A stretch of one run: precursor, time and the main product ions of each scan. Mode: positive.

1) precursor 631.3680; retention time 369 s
'187.162' '4'
'343.268' '7'
'425.346' '8'
'437.343' '100'
'438.346' '45'
'455.355' '91'
'456.353' '29'
'503.366' '5'
'609.898' '4'
'613.372' '22'

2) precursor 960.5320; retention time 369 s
'191.181' '34'
'192.184' '17'
'440.363' '30'
'457.368' '83'
'458.372' '100'
'475.375' '26'
'476.384' '45'
'616.395' '42'
'634.404' '28'
'814.467' '29'

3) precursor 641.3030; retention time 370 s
'120.081' '33'
'146.059' '19'
'146.066' '7'
'182.157' '11'
'210.148' '39'
'211.157' '7'
'251.104' '100'
'329.227' '9'
'460.244' '13'
'641.296' '9'

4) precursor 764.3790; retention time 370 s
'116.070' '9'
'247.109' '15'
'265.121' '8'
'410.173' '100'
'411.179' '14'
'525.235' '44'
'525.257' '8'
'526.238' '16'
'631.318' '12'
'649.319' '8'

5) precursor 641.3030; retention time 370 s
'120.079' '26'
'120.088' '16'
'146.061' '23'
'210.150' '32'
'233.097' '11'
'251.105' '100'
'329.223' '12'
'460.240' '25'
'460.258' '11'
'641.296' '17'

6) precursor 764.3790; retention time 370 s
'116.071' '15'
'146.062' '12'
'247.109' '32'
'392.160' '14'
'410.172' '100'
'411.172' '23'
'525.241' '66'
'526.241' '23'
'631.314' '12'
'764.375' '12'

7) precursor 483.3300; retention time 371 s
'114.092' '100'
'148.128' '19'
'196.172' '25'
'266.217' '29'
'294.174' '22'
'324.753' '17'
'325.260' '17'
'341.252' '22'
'361.303' '16'
'398.826' '27'

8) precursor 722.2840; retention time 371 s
'287.121' '3'
'315.112' '100'
'316.117' '16'
'447.164' '5'
'572.242' '3'
'676.294' '3'
'704.285' '20'
'705.284' '7'
'715.033' '4'
'722.282' '8'

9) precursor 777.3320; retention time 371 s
'247.105' '32'
'248.112' '28'
'269.094' '89'
'410.172' '26'
'411.175' '34'
'515.235' '40'
'529.230' '21'
'530.232' '41'
'560.257' '21'
'777.336' '100'

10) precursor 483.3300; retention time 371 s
'97.027' '17'
'100.111' '16'
'114.091' '100'
'210.151' '23'
'213.203' '35'
'220.189' '21'
'228.168' '21'
'322.253' '14'
'326.279' '17'
'439.361' '15'

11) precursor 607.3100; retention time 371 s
'365.214' '5'
'368.266' '4'
'463.121' '13'
'473.712' '6'
'521.196' '9'
'521.218' '11'
'563.212' '100'
'564.208' '34'
'564.234' '7'
'571.074' '7'

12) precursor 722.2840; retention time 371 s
'315.114' '100'
'316.109' '8'
'316.126' '11'
'405.206' '3'
'447.171' '8'
'617.257' '4'
'618.266' '4'
'704.286' '23'
'705.283' '7'
'722.281' '7'

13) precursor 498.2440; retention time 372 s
'97.041' '19'
'311.150' '20'
'339.175' '25'
'353.202' '20'
'381.133' '17'
'399.200' '100'
'400.208' '18'
'438.245' '43'
'440.177' '17'
'452.263' '47'

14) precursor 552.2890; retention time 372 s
'118.074' '67'
'199.058' '50'
'266.216' '59'
'279.163' '48'
'311.182' '54'
'330.077' '86'
'386.321' '58'
'426.825' '75'
'439.358' '65'
'534.282' '100'

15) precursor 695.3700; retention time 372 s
'207.068' '80'
'342.151' '100'
'486.976' '80'
'577.389' '96'
'623.462' '85'

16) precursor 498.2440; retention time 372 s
'227.189' '37'
'267.127' '35'
'282.117' '50'
'308.258' '61'
'336.263' '59'
'353.209' '32'
'354.258' '31'
'399.205' '65'
'438.237' '36'
'452.265' '100'

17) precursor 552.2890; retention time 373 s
'89.068' '63'
'153.113' '98'
'225.100' '80'
'229.180' '71'
'268.208' '57'
'346.242' '100'
'386.299' '53'
'390.181' '78'
'534.334' '72'

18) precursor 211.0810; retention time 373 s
'115.054' '49'
'152.064' '55'
'155.083' '48'
'155.090' '56'
'167.086' '78'
'168.096' '48'
'178.079' '100'
'181.063' '75'
'193.106' '49'
'196.089' '79'

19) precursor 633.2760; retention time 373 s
'228.070' '4'
'329.141' '11'
'343.115' '3'
'351.206' '100'
'352.209' '9'
'452.202' '5'
'452.221' '24'
'453.224' '14'
'588.268' '25'
'589.268' '7'

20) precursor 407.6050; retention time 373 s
'110.074' '44'
'114.092' '100'
'146.073' '26'
'147.122' '41'
'155.122' '27'
'156.077' '43'
'196.170' '80'
'209.160' '45'
'276.737' '35'
'322.263' '33'

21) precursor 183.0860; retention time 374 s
'115.054' '33'
'141.070' '36'
'142.077' '32'
'152.062' '28'
'153.071' '100'
'154.083' '24'
'155.083' '40'
'167.091' '37'
'168.091' '25'
'168.100' '27'

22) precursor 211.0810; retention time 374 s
'141.071' '89'
'152.062' '56'
'153.069' '42'
'154.076' '44'
'155.087' '90'
'156.093' '39'
'178.080' '100'
'181.061' '85'
'193.103' '43'
'196.091' '54'

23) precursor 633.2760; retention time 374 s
'329.144' '6'
'351.204' '100'
'352.206' '12'
'452.214' '16'
'453.217' '6'
'453.233' '5'
'558.251' '3'
'576.267' '2'
'588.269' '18'
'589.265' '6'

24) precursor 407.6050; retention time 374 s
'83.088' '32'
'112.111' '62'
'118.073' '35'
'148.124' '37'
'153.070' '29'
'156.083' '100'
'157.085' '30'
'266.207' '34'
'298.174' '28'
'327.285' '31'

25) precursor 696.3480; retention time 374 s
'129.066' '52'
'146.060' '100'
'147.065' '10'
'147.076' '25'
'224.165' '71'
'292.129' '96'
'293.135' '10'
'343.248' '9'
'515.287' '85'
'516.291' '27'

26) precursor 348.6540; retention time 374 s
'84.047' '16'
'118.064' '51'
'120.083' '13'
'130.052' '17'
'135.068' '22'
'136.079' '21'
'146.058' '100'
'147.069' '27'
'165.058' '21'
'217.097' '20'

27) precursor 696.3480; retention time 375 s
'129.066' '60'
'146.061' '91'
'147.078' '30'
'196.172' '11'
'224.165' '62'
'292.131' '100'
'293.134' '14'
'515.286' '81'
'516.291' '23'
'696.352' '10'

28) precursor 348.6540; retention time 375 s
'91.054' '13'
'118.062' '23'
'118.070' '28'
'119.052' '14'
'120.082' '36'
'130.048' '25'
'135.066' '13'
'136.076' '13'
'146.062' '100'
'147.064' '18'

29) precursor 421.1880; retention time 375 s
'129.060' '30'
'149.030' '43'
'157.051' '53'
'215.097' '100'
'216.100' '25'
'227.178' '27'
'273.172' '31'
'274.121' '25'
'305.097' '59'
'421.187' '71'

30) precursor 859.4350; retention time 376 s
'391.191' '10'
'561.410' '12'
'569.214' '7'
'736.407' '7'
'819.712' '6'
'841.426' '100'
'842.430' '72'
'842.474' '12'
'846.280' '6'
'859.432' '92'

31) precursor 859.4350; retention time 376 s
'568.688' '13'
'592.256' '9'
'721.378' '14'
'733.293' '10'
'841.422' '41'
'841.453' '15'
'842.426' '50'
'842.450' '17'
'843.454' '11'
'859.432' '100'

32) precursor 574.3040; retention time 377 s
'114.093' '55'
'126.102' '54'
'224.131' '36'
'303.677' '43'
'340.781' '100'
'410.240' '46'
'426.341' '45'
'454.209' '37'
'502.902' '54'
'557.336' '39'

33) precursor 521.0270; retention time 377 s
'114.089' '100'
'114.095' '91'
'156.076' '67'
'203.085' '65'
'209.163' '68'
'251.100' '72'
'268.212' '75'
'279.125' '79'
'405.781' '74'
'436.324' '64'

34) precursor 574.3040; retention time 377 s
'148.135' '62'
'206.103' '67'
'333.155' '65'
'360.236' '68'
'373.446' '67'
'464.203' '79'
'473.168' '69'
'502.416' '78'
'503.253' '64'
'531.280' '100'

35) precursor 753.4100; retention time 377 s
'147.115' '1'
'217.100' '1'
'343.204' '1'
'410.173' '1'
'411.225' '10'
'412.221' '1'
'556.276' '5'
'556.295' '2'
'557.284' '2'
'753.418' '100'

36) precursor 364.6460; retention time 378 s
'98.064' '10'
'110.071' '100'
'120.083' '10'
'133.103' '13'
'136.075' '12'
'146.059' '16'
'146.065' '11'
'156.078' '54'
'180.143' '17'
'260.111' '10'

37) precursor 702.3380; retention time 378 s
'220.166' '6'
'248.168' '12'
'274.116' '16'
'274.129' '12'
'292.134' '9'
'393.154' '5'
'455.191' '100'
'455.212' '16'
'456.194' '26'
'702.341' '24'

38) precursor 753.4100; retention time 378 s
'146.058' '1'
'147.114' '1'
'343.203' '1'
'410.173' '1'
'411.224' '11'
'437.198' '1'
'539.255' '1'
'556.277' '7'
'557.281' '1'
'753.418' '100'

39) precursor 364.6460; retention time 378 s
'105.074' '9'
'110.072' '100'
'118.064' '7'
'156.071' '19'
'156.079' '54'
'175.095' '8'
'180.139' '8'
'195.110' '7'
'203.084' '12'
'305.184' '12'

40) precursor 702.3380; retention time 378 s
'146.061' '28'
'149.101' '14'
'220.170' '22'
'274.119' '27'
'293.119' '17'
'293.133' '16'
'455.195' '100'
'456.203' '40'
'521.157' '13'
'583.314' '16'

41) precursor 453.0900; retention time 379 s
'149.024' '63'
'189.060' '5'
'207.065' '42'
'207.080' '5'
'247.059' '44'
'265.109' '30'
'266.112' '7'
'287.101' '5'
'305.101' '100'
'306.107' '8'

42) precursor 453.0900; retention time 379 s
'149.024' '61'
'161.070' '4'
'189.054' '7'
'207.065' '31'
'208.068' '5'
'229.047' '3'
'247.059' '33'
'265.107' '27'
'305.101' '100'
'306.101' '10'

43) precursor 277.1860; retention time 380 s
'81.073' '48'
'91.054' '89'
'91.061' '42'
'93.068' '100'
'93.076' '42'
'105.071' '47'
'107.095' '45'
'117.071' '44'
'121.102' '46'
'195.092' '93'

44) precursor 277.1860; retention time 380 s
'67.055' '31'
'79.052' '48'
'91.055' '100'
'93.067' '70'
'93.074' '65'
'107.088' '53'
'121.105' '31'
'129.071' '32'
'133.102' '36'
'195.087' '61'

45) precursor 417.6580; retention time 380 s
'95.084' '63'
'167.089' '66'
'214.083' '58'
'271.087' '100'
'277.104' '79'
'286.103' '82'
'287.117' '57'
'308.109' '72'
'321.123' '65'
'364.660' '79'

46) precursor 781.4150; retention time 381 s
'269.093' '1'
'425.200' '1'
'581.773' '1'
'595.305' '1'
'618.687' '1'
'670.225' '1'
'729.325' '1'
'738.418' '1'
'758.790' '1'
'781.423' '100'

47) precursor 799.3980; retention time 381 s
'207.068' '3'
'220.166' '3'
'274.121' '12'
'437.182' '44'
'438.183' '7'
'438.199' '3'
'552.245' '100'
'553.249' '19'
'685.345' '5'
'799.405' '23'

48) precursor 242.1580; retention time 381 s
'171.107' '100'
'184.112' '24'
'184.121' '14'
'186.123' '14'
'198.129' '19'
'199.132' '37'
'199.143' '78'
'200.139' '19'
'213.156' '22'
'227.167' '17'

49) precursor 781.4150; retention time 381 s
'269.094' '2'
'270.104' '1'
'409.434' '1'
'410.177' '1'
'411.222' '1'
'535.211' '1'
'562.251' '1'
'570.261' '1'
'763.315' '1'
'781.422' '100'

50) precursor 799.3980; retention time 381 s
'207.068' '10'
'274.120' '13'
'437.182' '44'
'438.180' '8'
'438.197' '6'
'552.246' '100'
'553.246' '24'
'553.266' '6'
'684.345' '6'
'799.404' '48'

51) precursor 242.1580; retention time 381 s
'171.108' '40'
'184.110' '50'
'184.120' '33'
'185.121' '85'
'199.132' '59'
'199.142' '100'
'200.143' '24'
'212.146' '28'
'213.151' '22'
'227.167' '25'

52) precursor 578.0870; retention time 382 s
'149.024' '56'
'207.066' '100'
'208.068' '11'
'226.035' '4'
'297.042' '8'
'352.999' '20'
'355.081' '17'
'411.042' '61'
'412.048' '10'
'559.050' '5'

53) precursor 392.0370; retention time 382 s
'113.103' '43'
'114.095' '100'
'148.120' '39'
'149.108' '40'
'153.091' '35'
'180.097' '52'
'251.103' '44'
'351.240' '53'
'374.293' '53'
'376.061' '37'

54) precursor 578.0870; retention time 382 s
'149.025' '56'
'207.066' '100'
'208.070' '12'
'297.053' '10'
'352.997' '11'
'353.016' '4'
'355.082' '25'
'411.041' '65'
'412.044' '10'
'559.053' '4'

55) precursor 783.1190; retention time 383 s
'162.074' '31'
'207.063' '38'
'435.870' '29'
'596.646' '29'
'622.361' '38'
'682.754' '25'
'752.313' '28'
'760.878' '25'
'773.563' '25'
'783.125' '100'

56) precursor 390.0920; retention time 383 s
'121.030' '9'
'149.024' '100'
'149.035' '15'
'207.069' '60'
'256.224' '9'
'260.164' '11'
'260.179' '8'
'297.040' '42'
'309.158' '7'
'351.773' '17'

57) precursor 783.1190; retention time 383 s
'263.190' '47'
'488.076' '49'
'488.284' '100'
'598.956' '51'
'694.303' '93'
'724.215' '57'
'738.260' '95'
'761.535' '83'
'766.455' '49'
'783.112' '53'

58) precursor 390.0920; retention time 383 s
'110.108' '47'
'149.023' '100'
'149.031' '89'
'150.026' '33'
'161.080' '33'
'207.067' '99'
'208.070' '34'
'260.165' '47'
'333.180' '39'
'349.159' '30'

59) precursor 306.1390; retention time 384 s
'120.044' '5'
'133.028' '21'
'148.039' '100'
'148.048' '24'
'148.083' '3'
'149.044' '4'
'149.055' '3'
'230.116' '24'
'230.126' '19'
'231.127' '3'

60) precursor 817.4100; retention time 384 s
'274.114' '2'
'274.124' '2'
'389.180' '2'
'437.174' '7'
'437.188' '17'
'438.196' '4'
'552.245' '100'
'553.249' '18'
'783.466' '2'
'817.412' '11'

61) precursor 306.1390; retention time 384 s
'92.048' '4'
'120.046' '6'
'133.030' '18'
'148.040' '100'
'149.026' '6'
'149.036' '3'
'149.045' '7'
'192.174' '3'
'230.119' '50'
'231.132' '5'

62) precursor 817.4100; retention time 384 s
'274.124' '8'
'274.132' '3'
'389.197' '3'
'437.171' '6'
'437.188' '10'
'438.184' '3'
'552.244' '100'
'553.248' '19'
'580.121' '2'
'702.357' '4'

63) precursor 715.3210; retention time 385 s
'236.138' '64'
'538.246' '82'
'545.384' '86'
'553.254' '74'
'556.211' '60'
'568.276' '58'
'624.341' '78'
'628.247' '79'
'706.816' '75'
'707.009' '100'

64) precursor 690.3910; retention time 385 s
'117.056' '62'
'152.061' '54'
'207.106' '51'
'235.131' '57'
'371.313' '54'
'484.834' '53'
'546.177' '54'
'608.330' '55'
'668.985' '100'
'673.282' '64'

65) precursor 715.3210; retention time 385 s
'296.103' '71'
'375.181' '50'
'493.318' '71'
'507.774' '100'
'567.750' '91'
'571.266' '91'
'572.277' '64'
'638.981' '55'
'669.350' '99'
'707.391' '58'

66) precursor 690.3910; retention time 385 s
'133.084' '45'
'173.841' '33'
'314.196' '48'
'407.279' '35'
'510.225' '44'
'649.761' '40'
'662.331' '63'
'673.388' '64'
'674.422' '46'
'690.386' '100'

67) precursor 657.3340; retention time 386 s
'120.080' '36'
'120.091' '14'
'146.055' '13'
'146.063' '12'
'212.166' '32'
'247.107' '8'
'247.117' '9'
'265.121' '100'
'331.241' '9'
'476.282' '22'

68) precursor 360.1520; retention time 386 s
'121.035' '32'
'159.077' '37'
'159.086' '63'
'161.099' '40'
'187.077' '100'
'189.090' '49'
'214.084' '26'
'215.084' '24'
'217.087' '32'
'217.096' '34'

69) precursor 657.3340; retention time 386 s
'120.079' '32'
'146.057' '27'
'146.066' '11'
'184.176' '12'
'212.164' '39'
'247.111' '17'
'265.118' '100'
'476.282' '16'
'477.290' '11'
'657.341' '27'

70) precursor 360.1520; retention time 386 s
'121.030' '16'
'159.079' '20'
'161.098' '41'
'187.075' '100'
'189.093' '83'
'215.069' '33'
'215.080' '18'
'217.084' '41'
'217.095' '27'
'260.090' '17'

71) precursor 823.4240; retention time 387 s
'274.112' '5'
'274.123' '6'
'411.198' '4'
'437.176' '4'
'437.197' '4'
'556.240' '100'
'557.242' '25'
'723.341' '4'
'805.405' '4'
'806.412' '5'

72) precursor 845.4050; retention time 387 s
'133.089' '1'
'481.767' '1'
'497.195' '2'
'569.156' '2'
'610.312' '4'
'638.203' '2'
'696.982' '1'
'814.332' '2'
'816.784' '1'
'845.409' '100'

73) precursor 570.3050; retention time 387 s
'166.088' '18'
'217.125' '18'
'315.169' '16'
'376.179' '28'
'393.138' '15'
'413.120' '19'
'436.241' '31'
'541.290' '17'
'550.279' '35'
'570.309' '100'

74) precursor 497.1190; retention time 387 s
'149.021' '100'
'166.131' '24'
'193.042' '32'
'193.050' '55'
'250.150' '27'
'251.092' '94'
'265.103' '30'
'421.205' '24'
'480.367' '24'
'480.389' '25'

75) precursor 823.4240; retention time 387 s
'274.122' '6'
'437.186' '12'
'476.191' '4'
'538.230' '5'
'556.242' '100'
'557.238' '13'
'557.264' '8'
'806.362' '4'
'806.407' '5'
'823.417' '24'

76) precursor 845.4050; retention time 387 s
'449.276' '2'
'455.217' '4'
'481.584' '4'
'609.185' '2'
'696.840' '2'
'733.340' '2'
'764.916' '2'
'824.056' '4'
'824.915' '3'
'845.409' '100'

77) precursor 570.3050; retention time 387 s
'156.084' '45'
'234.160' '57'
'284.231' '49'
'375.660' '43'
'395.864' '64'
'428.190' '44'
'436.251' '52'
'529.104' '57'
'553.353' '53'
'570.297' '100'

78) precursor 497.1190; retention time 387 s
'149.022' '29'
'193.048' '24'
'193.055' '53'
'207.068' '38'
'251.094' '100'
'253.227' '25'
'265.107' '23'
'266.211' '33'
'291.085' '44'
'353.324' '36'

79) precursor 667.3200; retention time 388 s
'120.082' '34'
'146.060' '30'
'151.113' '18'
'194.159' '15'
'222.149' '60'
'247.105' '10'
'247.120' '8'
'265.122' '100'
'486.261' '27'
'487.265' '10'

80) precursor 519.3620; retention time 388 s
'207.063' '43'
'261.031' '33'
'335.030' '36'
'433.014' '30'
'481.086' '33'
'483.093' '34'
'498.728' '100'
'498.745' '57'
'499.237' '81'
'500.232' '54'

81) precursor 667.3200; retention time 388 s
'120.080' '25'
'120.088' '15'
'146.060' '39'
'151.113' '23'
'222.152' '76'
'247.106' '15'
'265.120' '100'
'266.124' '10'
'486.263' '11'
'667.316' '8'

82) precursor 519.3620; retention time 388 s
'114.091' '62'
'220.187' '37'
'261.023' '69'
'265.108' '42'
'335.034' '52'
'481.084' '77'
'482.091' '40'
'498.727' '100'
'498.750' '61'
'499.233' '76'

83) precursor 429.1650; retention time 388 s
'223.109' '23'
'223.118' '37'
'267.121' '100'
'267.139' '30'
'276.125' '23'
'276.137' '55'
'281.127' '27'
'348.653' '28'
'357.668' '53'
'362.182' '24'

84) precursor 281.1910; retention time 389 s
'72.048' '7'
'100.040' '100'
'169.120' '3'
'182.118' '61'
'183.122' '6'
'183.131' '5'
'203.054' '4'
'235.075' '3'
'251.171' '5'
'254.192' '3'

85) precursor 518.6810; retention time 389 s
'114.093' '50'
'261.027' '70'
'303.253' '81'
'308.089' '40'
'335.028' '42'
'397.312' '52'
'407.087' '48'
'481.086' '100'
'482.103' '38'
'499.236' '54'

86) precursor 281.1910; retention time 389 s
'72.044' '14'
'82.027' '3'
'83.080' '3'
'100.041' '100'
'105.071' '4'
'129.074' '4'
'135.107' '3'
'150.131' '3'
'182.119' '38'
'203.063' '5'

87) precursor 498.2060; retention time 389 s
'114.093' '45'
'184.168' '98'
'201.190' '55'
'202.200' '48'
'212.183' '53'
'222.123' '77'
'266.209' '63'
'283.236' '58'
'284.225' '69'
'367.295' '100'

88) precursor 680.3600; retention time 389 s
'121.101' '81'
'156.087' '70'
'287.114' '89'
'436.213' '77'
'461.273' '73'
'497.358' '69'
'571.165' '100'
'638.745' '72'
'645.252' '70'
'663.321' '89'

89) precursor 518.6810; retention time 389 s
'121.034' '23'
'173.137' '16'
'223.200' '16'
'255.222' '15'
'271.062' '17'
'296.247' '20'
'471.332' '26'
'481.091' '100'
'499.244' '42'
'499.735' '32'

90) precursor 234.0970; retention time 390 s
'91.055' '39'
'112.043' '46'
'115.054' '21'
'127.053' '20'
'128.068' '21'
'129.070' '100'
'156.077' '38'
'156.084' '43'
'156.090' '40'
'179.085' '18'

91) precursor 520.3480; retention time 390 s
'175.149' '48'
'286.118' '50'
'330.077' '49'
'339.846' '60'
'377.222' '53'
'453.202' '53'
'481.093' '100'
'499.747' '53'
'500.230' '66'
'502.378' '58'

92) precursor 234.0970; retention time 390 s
'91.053' '28'
'94.072' '45'
'112.043' '74'
'120.039' '45'
'129.074' '100'
'130.085' '52'
'134.038' '65'
'149.099' '28'
'156.076' '35'
'188.114' '29'

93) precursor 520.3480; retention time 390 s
'98.058' '48'
'174.141' '51'
'219.102' '66'
'261.028' '51'
'265.111' '68'
'318.175' '72'
'364.717' '58'
'398.309' '75'
'463.231' '100'
'492.268' '50'

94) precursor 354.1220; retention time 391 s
'129.084' '12'
'139.997' '12'
'213.198' '16'
'279.138' '18'
'281.144' '20'
'287.039' '26'
'288.042' '12'
'313.108' '100'
'314.110' '30'
'330.080' '24'

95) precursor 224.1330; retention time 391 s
'91.053' '23'
'97.971' '49'
'101.950' '18'
'133.061' '22'
'145.084' '24'
'167.059' '100'
'194.097' '21'
'195.100' '40'
'209.120' '40'
'210.127' '19'

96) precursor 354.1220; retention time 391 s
'114.093' '16'
'120.081' '35'
'212.114' '19'
'220.033' '19'
'221.123' '16'
'295.160' '20'
'313.101' '100'
'313.114' '62'
'313.166' '25'
'314.124' '16'

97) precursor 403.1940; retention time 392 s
'72.085' '87'
'118.067' '78'
'119.070' '66'
'129.103' '80'
'146.065' '71'
'191.105' '85'
'233.027' '78'
'290.153' '100'
'302.066' '67'
'385.203' '77'

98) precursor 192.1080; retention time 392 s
'68.983' '9'
'72.045' '9'
'91.056' '100'
'119.049' '100'
'119.055' '51'
'120.052' '16'
'151.053' '30'
'174.147' '9'
'178.075' '9'
'178.083' '10'

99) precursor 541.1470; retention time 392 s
'149.026' '36'
'229.051' '14'
'265.099' '35'
'265.109' '100'
'266.113' '27'
'288.123' '11'
'295.113' '38'
'317.096' '11'
'317.108' '14'
'335.112' '15'

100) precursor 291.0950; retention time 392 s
'77.040' '5'
'105.034' '100'
'111.049' '5'
'149.098' '3'
'161.100' '8'
'173.060' '36'
'174.074' '4'
'185.096' '9'
'203.106' '7'
'246.228' '8'

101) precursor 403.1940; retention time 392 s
'84.081' '84'
'105.078' '73'
'114.090' '100'
'204.112' '72'
'222.197' '66'
'241.123' '99'
'247.201' '71'
'283.128' '66'
'385.272' '87'
'390.222' '71'

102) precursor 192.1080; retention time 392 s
'68.981' '13'
'91.054' '55'
'91.060' '49'
'93.060' '22'
'105.068' '14'
'105.075' '20'
'119.050' '100'
'151.054' '38'
'152.056' '13'
'165.076' '11'

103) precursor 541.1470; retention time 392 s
'149.022' '44'
'229.045' '22'
'265.105' '62'
'265.115' '100'
'291.122' '25'
'295.118' '70'
'335.108' '17'
'420.925' '20'
'509.284' '18'
'524.264' '22'

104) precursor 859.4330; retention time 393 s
'380.146' '2'
'430.194' '4'
'475.199' '3'
'593.251' '3'
'609.813' '2'
'796.023' '2'
'841.413' '3'
'841.445' '6'
'842.422' '5'
'859.429' '100'

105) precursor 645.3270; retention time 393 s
'149.025' '44'
'217.109' '62'
'247.113' '76'
'267.162' '69'
'419.079' '45'
'430.822' '100'
'551.935' '43'
'604.433' '54'
'610.273' '41'
'629.345' '58'

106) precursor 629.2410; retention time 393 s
'131.077' '64'
'269.231' '62'
'372.182' '56'
'435.329' '100'
'436.325' '70'
'453.327' '58'
'454.339' '100'
'545.248' '65'
'548.347' '95'
'574.874' '95'

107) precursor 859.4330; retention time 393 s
'156.086' '3'
'349.934' '2'
'455.211' '2'
'571.041' '4'
'707.147' '3'
'730.872' '2'
'819.031' '2'
'819.991' '3'
'842.442' '3'
'859.428' '100'

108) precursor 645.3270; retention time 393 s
'111.083' '46'
'349.231' '50'
'356.712' '100'
'394.176' '91'
'394.225' '48'
'463.362' '53'
'559.107' '85'
'601.521' '59'
'624.277' '51'
'637.857' '46'

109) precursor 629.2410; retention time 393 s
'130.086' '32'
'254.729' '21'
'358.765' '34'
'402.783' '19'
'438.172' '22'
'453.342' '27'
'518.125' '21'
'544.780' '21'
'610.161' '24'
'629.244' '100'

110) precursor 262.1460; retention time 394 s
'111.091' '4'
'125.059' '4'
'135.082' '100'
'140.140' '6'
'140.146' '4'
'180.103' '9'
'232.112' '6'
'232.125' '6'
'247.138' '8'
'247.152' '4'

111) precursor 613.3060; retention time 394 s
'120.081' '33'
'146.060' '10'
'184.177' '3'
'212.166' '33'
'221.093' '100'
'221.128' '2'
'222.097' '8'
'331.245' '4'
'419.336' '6'
'432.251' '5'

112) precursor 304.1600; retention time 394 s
'100.075' '4'
'107.047' '6'
'131.087' '4'
'135.080' '100'
'140.111' '9'
'159.081' '51'
'160.085' '12'
'161.101' '8'
'187.076' '4'
'276.196' '4'

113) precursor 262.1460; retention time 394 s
'69.034' '7'
'86.064' '8'
'107.050' '12'
'135.080' '100'
'136.086' '9'
'140.144' '11'
'180.102' '17'
'232.110' '9'
'233.124' '6'
'247.139' '9'

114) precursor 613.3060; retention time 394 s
'120.080' '28'
'146.062' '11'
'184.172' '4'
'212.166' '37'
'213.170' '4'
'221.093' '100'
'222.099' '11'
'357.214' '4'
'432.249' '5'
'613.300' '2'

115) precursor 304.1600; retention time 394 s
'100.088' '10'
'107.051' '11'
'131.084' '10'
'134.065' '11'
'135.080' '100'
'135.089' '33'
'136.087' '19'
'159.075' '37'
'159.085' '38'
'165.091' '10'

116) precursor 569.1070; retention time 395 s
'149.025' '10'
'171.014' '8'
'207.058' '7'
'207.066' '23'
'229.047' '100'
'230.050' '8'
'395.073' '17'
'453.111' '26'
'453.129' '10'
'454.125' '8'

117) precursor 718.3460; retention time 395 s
'113.069' '6'
'156.077' '20'
'207.058' '6'
'376.176' '15'
'377.164' '6'
'414.130' '7'
'571.359' '6'
'643.247' '8'
'700.342' '11'
'718.356' '100'

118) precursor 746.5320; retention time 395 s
'145.051' '1'
'156.075' '2'
'441.373' '2'
'577.204' '31'
'578.206' '11'
'652.196' '2'
'666.879' '1'
'735.994' '2'
'739.355' '1'
'746.540' '100'

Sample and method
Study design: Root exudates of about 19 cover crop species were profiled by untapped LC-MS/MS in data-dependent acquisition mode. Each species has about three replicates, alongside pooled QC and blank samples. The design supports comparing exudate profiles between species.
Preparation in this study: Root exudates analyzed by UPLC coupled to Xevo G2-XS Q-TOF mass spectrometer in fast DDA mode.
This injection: run type: pooled QC
Project: CoverCrop RootExudates LCMS/MS DDA
Tags: cover crops
MassIVE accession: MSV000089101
